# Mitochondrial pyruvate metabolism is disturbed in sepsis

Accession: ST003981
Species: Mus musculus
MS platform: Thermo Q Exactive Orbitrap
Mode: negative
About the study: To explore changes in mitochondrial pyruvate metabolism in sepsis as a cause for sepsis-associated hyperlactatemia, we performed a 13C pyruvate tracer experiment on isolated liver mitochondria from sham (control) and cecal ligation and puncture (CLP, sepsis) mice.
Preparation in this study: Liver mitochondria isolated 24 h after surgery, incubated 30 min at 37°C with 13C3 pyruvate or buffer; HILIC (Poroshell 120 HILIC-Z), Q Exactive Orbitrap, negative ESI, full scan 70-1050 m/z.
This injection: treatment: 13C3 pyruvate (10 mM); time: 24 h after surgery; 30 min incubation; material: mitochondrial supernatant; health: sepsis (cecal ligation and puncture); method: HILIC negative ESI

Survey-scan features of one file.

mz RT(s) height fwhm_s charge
147.030 911 1.7e6 3 -
182.988 912 4.1e5 77 -
353.160 913 3.3e5 10 -
272.113 914 1.7e6 35 -
228.123 915 2.7e6 34 1
159.066 915 2.1e6 63 -
191.056 915 8.4e5 159 -
144.045 915 3.5e5 60 -
300.180 916 1.1e6 67 1
209.137 916 3.9e5 94 -
240.160 917 8.4e5 64 -
147.030 919 1.8e6 6 -
139.040 919 3.1e5 77 -
155.002 919 7.3e6 103 -
208.134 919 3.1e6 98 -
170.119 919 2.7e6 131 -
186.113 919 1.9e6 97 -
140.035 919 7.9e5 32 -
219.050 919 5.8e5 42 -
284.149 920 3.1e5 79 -
185.082 921 8.6e5 187 -
165.019 921 5.2e5 31 -
200.093 922 3.4e6 44 1
286.238 923 6.4e5 65 -
244.155 924 6.8e5 125 -
147.030 927 1.4e6 6 -
136.077 927 8.4e5 95 -
239.079 929 3.6e5 5 -
125.061 930 3.0e6 37 -
127.076 930 2.2e6 119 -
147.020 935 8.6e5 765 -
141.019 935 4.7e5 6 -
280.158 938 9.9e5 31 1
143.035 939 8.3e6 28 1
99.045 939 1.8e6 32 -
269.121 942 3.6e6 32 -
239.079 943 3.9e5 17 -
226.072 947 2.4e6 30 1
273.181 948 4.2e5 56 -
156.103 949 6.3e6 448 -
121.029 949 3.8e6 72 -
173.009 950 2.9e6 24 -
161.009 950 3.8e5 24 -
122.033 952 3.6e5 38 -
99.082 953 8.2e5 55 -
100.934 957 7.7e6 9 -
147.030 957 1.1e6 22 -
130.944 961 9.9e6 3 -
100.934 965 7.4e6 3 -
352.156 970 2.5e6 390 1
100.934 971 8.0e6 15 -
131.071 971 2.0e6 47 1
128.108 977 3.6e5 38 -
172.098 978 8.4e6 41 -
246.980 978 3.1e5 138 -
116.921 979 3.2e6 31 -
147.030 979 1.0e6 9 -
173.101 980 7.2e5 40 -
271.202 981 3.7e5 80 -
147.030 988 9.6e5 5 -
300.107 989 4.8e5 34 -
175.061 990 9.0e6 20 1
100.934 990 7.8e6 7 -
270.134 990 2.9e6 59 1
198.113 991 1.6e6 73 -
289.184 991 5.0e5 95 -
147.030 992 1.0e6 3 -
239.089 992 5.9e5 40 -
369.274 995 4.8e5 31 -
111.082 996 5.6e6 40 1
288.180 996 3.3e6 101 -
147.030 996 9.8e5 17 -
151.040 996 6.0e5 397 -
191.020 997 5.2e6 31 -
192.023 999 3.3e5 46 -
100.934 1000 7.7e6 8 -
224.129 1001 3.2e6 45 1
241.105 1001 6.9e5 40 -
113.097 1003 3.3e5 51 -
260.105 1003 4.4e5 40 -
125.024 1004 8.5e5 66 -
100.934 1006 7.8e6 6 -
160.106 1007 3.5e6 43 -
258.134 1007 1.9e6 47 -
159.030 1008 9.2e6 27 1
129.056 1009 6.9e6 8 -
97.029 1009 9.3e5 44 -
100.934 1010 7.6e6 5 -
116.921 1015 3.0e6 6 -
100.934 1016 8.2e6 5 -
115.040 1016 5.3e6 43 -
159.030 1021 6.5e6 13 -
100.934 1026 7.7e6 12 -
284.113 1027 9.3e5 39 -
145.070 1033 4.2e5 38 -
116.921 1034 3.5e6 37 -
145.087 1035 7.7e6 15 -
147.030 1035 1.1e6 29 -
226.069 1035 8.6e5 37 1
144.067 1035 6.6e6 40 -
